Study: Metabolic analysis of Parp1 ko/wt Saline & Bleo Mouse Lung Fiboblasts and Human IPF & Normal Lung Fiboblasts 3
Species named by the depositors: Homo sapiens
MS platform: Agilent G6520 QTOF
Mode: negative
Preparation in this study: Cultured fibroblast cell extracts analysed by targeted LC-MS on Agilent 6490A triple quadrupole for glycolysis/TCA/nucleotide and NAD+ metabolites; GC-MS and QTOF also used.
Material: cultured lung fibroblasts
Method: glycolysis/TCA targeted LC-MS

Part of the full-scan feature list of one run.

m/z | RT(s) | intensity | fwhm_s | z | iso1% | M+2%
255.822 | 1407 | 7.1e2 | 57 | - | - | -
211.926 | 1407 | 5.8e2 | 17 | - | - | -
116.971 | 1409 | 9.7e2 | 7 | - | - | -
311.910 | 1409 | 7.1e2 | 30 | - | - | -
248.042 | 1409 | 7.1e2 | 41 | - | - | -
968.001 | 1410 | 1.1e3 | 88 | - | - | -
313.906 | 1410 | 9.3e2 | 18 | - | - | -
856.979 | 1410 | 6.7e2 | 89 | - | - | -
335.903 | 1410 | 6.6e2 | 14 | - | - | -
978.972 | 1410 | 5.7e2 | 14 | - | - | -
959.988 | 1411 | 1.6e3 | 14 | - | - | -
194.905 | 1411 | 9.0e2 | 18 | - | - | -
785.977 | 1411 | 8.1e2 | 6 | - | - | -
1034.988 | 1411 | 7.4e2 | 32 | - | - | -
223.018 | 1411 | 6.0e2 | 29 | - | - | -
176.043 | 1412 | 9.4e2 | 28 | - | - | -
909.053 | 1412 | 5.6e2 | 118 | - | - | -
338.892 | 1414 | 5.9e2 | 8 | - | - | -
270.936 | 1415 | 8.6e2 | 22 | - | - | -
257.924 | 1416 | 1.1e3 | 44 | - | - | -
171.131 | 1416 | 5.7e2 | 8 | - | - | -
193.056 | 1417 | 7.7e2 | 8 | - | - | -
1034.998 | 1417 | 6.5e2 | 8 | - | - | -
983.994 | 1418 | 9.8e2 | 14 | - | - | -
276.933 | 1418 | 6.9e2 | 15 | - | - | -
332.914 | 1419 | 1.1e3 | 75 | - | - | -
310.901 | 1419 | 8.4e2 | 21 | - | - | -
329.922 | 1419 | 5.9e2 | 15 | - | - | -
114.924 | 1420 | 7.1e2 | 5 | - | - | -
128.035 | 1421 | 1.0e3 | 133 | - | - | -
287.910 | 1421 | 6.2e2 | 26 | - | - | -
241.216 | 1422 | 6.8e2 | 18 | - | - | -
396.864 | 1422 | 6.8e2 | 44 | - | - | -
364.891 | 1422 | 5.9e2 | 6 | - | - | -
259.917 | 1422 | 5.7e2 | 9 | - | - | -
193.052 | 1423 | 1.2e3 | 25 | - | - | -
959.976 | 1423 | 8.8e2 | 8 | - | - | -
882.029 | 1423 | 8.3e2 | 27 | - | - | -
248.887 | 1423 | 6.0e2 | 21 | - | - | -
338.896 | 1424 | 6.3e2 | 29 | - | - | -
212.925 | 1426 | 5.9e2 | 10 | - | - | -
1005.975 | 1427 | 6.4e2 | 44 | - | - | -
257.819 | 1427 | 5.9e2 | 32 | - | - | -
234.920 | 1428 | 1.1e3 | 22 | - | - | -
310.903 | 1428 | 7.8e2 | 17 | - | - | -
171.103 | 1428 | 7.0e2 | 29 | - | - | -
171.137 | 1428 | 6.7e2 | 26 | - | - | -
246.890 | 1429 | 1.0e3 | 46 | - | - | -
276.930 | 1429 | 8.4e2 | 15 | - | - | -
1005.967 | 1431 | 5.9e2 | 29 | - | - | -
263.052 | 1432 | 8.0e2 | 13 | - | - | -
130.087 | 1432 | 5.6e2 | 7 | - | - | -
306.853 | 1433 | 6.0e2 | 12 | - | - | -
248.972 | 1434 | 8.1e2 | 48 | - | - | -
192.954 | 1434 | 7.3e2 | 25 | - | - | -
211.928 | 1434 | 5.6e2 | 15 | - | - | -
1031.013 | 1435 | 1.3e3 | 157 | - | - | -
505.988 | 1435 | 7.2e2 | 10 | - | - | -
1007.998 | 1435 | 5.6e2 | 36 | - | - | -
305.021 | 1436 | 7.0e2 | 17 | - | - | -
313.912 | 1436 | 7.0e2 | 8 | - | - | -
214.914 | 1436 | 6.5e2 | 46 | - | - | -
325.016 | 1436 | 5.8e2 | 47 | - | - | -
121.032 | 1436 | 5.6e2 | 20 | - | - | -
259.920 | 1437 | 1.2e3 | 151 | - | - | -
208.070 | 1437 | 7.4e2 | 48 | - | - | -
176.982 | 1437 | 7.3e2 | 5 | - | - | -
335.901 | 1437 | 6.5e2 | 28 | - | - | -
171.100 | 1437 | 6.2e2 | 33 | - | - | -
192.903 | 1437 | 6.1e2 | 19 | - | - | -
115.077 | 1437 | 5.9e2 | 12 | - | - | -
311.910 | 1439 | 7.8e2 | 32 | - | - | -
272.882 | 1439 | 5.6e2 | 9 | - | - | -
260.919 | 1441 | 7.6e2 | 14 | - | - | -
331.920 | 1441 | 5.6e2 | 11 | - | - | -
1063.021 | 1442 | 8.4e2 | 98 | - | - | -
241.216 | 1443 | 6.8e2 | 43 | - | - | -
299.005 | 1443 | 6.0e2 | 16 | - | - | -
288.908 | 1444 | 1.5e3 | 55 | - | - | -
249.035 | 1445 | 1.4e3 | 7 | - | - | -
332.911 | 1445 | 1.1e3 | 17 | - | - | -
310.900 | 1446 | 8.3e2 | 18 | - | - | -
223.020 | 1446 | 7.2e2 | 32 | - | - | -
1177.235 | 1446 | 6.3e2 | 80 | - | - | -
294.994 | 1446 | 5.9e2 | 17 | - | - | -
257.923 | 1447 | 1.4e3 | 127 | - | - | -
233.923 | 1447 | 1.1e3 | 33 | - | - | -
168.912 | 1447 | 6.7e2 | 51 | - | - | -
1080.021 | 1447 | 5.9e2 | 8 | - | - | -
143.106 | 1448 | 7.2e2 | 69 | - | - | -
208.071 | 1448 | 7.2e2 | 20 | - | - | -
329.920 | 1450 | 7.6e2 | 28 | - | - | -
505.982 | 1450 | 6.3e2 | 21 | - | - | -
176.043 | 1451 | 1.1e3 | 14 | - | - | -
193.051 | 1451 | 8.5e2 | 12 | - | - | -
94.980 | 1451 | 7.0e2 | 24 | - | - | -
171.138 | 1452 | 6.8e2 | 18 | - | - | -
314.906 | 1456 | 1.2e3 | 77 | - | - | -
116.967 | 1456 | 8.8e2 | 16 | - | - | -
173.077 | 1456 | 6.6e2 | 100 | - | - | -
